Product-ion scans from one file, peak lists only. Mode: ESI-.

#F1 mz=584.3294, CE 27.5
61.988 100

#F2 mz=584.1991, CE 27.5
61.988 100

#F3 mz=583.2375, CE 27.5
61.988 7
99.926 64
100.926 3
115.921 42
116.921 2
116.929 7
483.310 4
555.243 19
556.246 4
583.237 100

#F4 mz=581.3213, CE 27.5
61.988 100
279.233 2

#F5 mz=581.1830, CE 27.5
78.959 100
115.921 41
116.929 30
152.996 26
171.007 14
179.892 41
180.901 29
196.895 59
236.926 28
581.183 82

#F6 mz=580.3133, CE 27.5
61.988 100

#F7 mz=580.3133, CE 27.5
61.988 100
485.328 3

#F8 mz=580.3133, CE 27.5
61.988 100

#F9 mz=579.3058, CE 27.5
61.988 100

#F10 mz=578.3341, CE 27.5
61.988 100

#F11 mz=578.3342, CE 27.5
61.988 100

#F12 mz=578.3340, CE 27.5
61.988 100
80.965 2

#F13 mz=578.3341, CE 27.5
61.988 100

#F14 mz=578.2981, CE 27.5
61.988 100
300.028 2

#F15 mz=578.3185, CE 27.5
61.988 100
80.965 3

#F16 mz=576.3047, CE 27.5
61.988 100

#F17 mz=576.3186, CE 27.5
61.988 100

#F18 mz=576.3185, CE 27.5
61.988 100

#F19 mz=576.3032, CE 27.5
61.988 100
80.965 3

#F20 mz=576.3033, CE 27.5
61.988 100
80.965 2

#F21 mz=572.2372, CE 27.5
61.988 100
266.115 6
509.241 30
510.243 7

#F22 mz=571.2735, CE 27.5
61.988 3
96.970 1
99.926 26
100.926 1
100.934 3
115.921 59
116.921 3
116.929 3
471.350 2
571.274 100

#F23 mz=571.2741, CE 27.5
61.988 4
99.926 27
100.926 2
100.934 3
115.921 69
116.921 4
116.929 4
471.348 2
553.265 2
571.274 100

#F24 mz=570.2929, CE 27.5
59.014 19
61.988 100

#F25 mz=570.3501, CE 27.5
61.988 100

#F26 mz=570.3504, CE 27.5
61.988 100

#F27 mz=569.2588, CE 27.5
61.988 2
99.926 30
100.926 2
100.934 3
115.921 58
116.921 3
116.929 7
469.332 1
551.247 1
569.258 100

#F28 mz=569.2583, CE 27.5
61.988 4
99.926 29
100.926 2
100.934 3
115.921 59
116.921 3
116.929 3
469.332 3
551.247 2
569.258 100

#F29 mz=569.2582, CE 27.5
61.988 4
99.926 33
100.926 2
100.934 3
115.921 67
116.921 4
116.929 4
469.333 2
569.253 100

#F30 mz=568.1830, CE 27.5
61.988 100

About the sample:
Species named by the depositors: Ziziphus jujuba
Mass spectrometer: Q Exactive
Project: Reference metabolome of Ziziphus jujuba, several tissues, redundant spectra removed
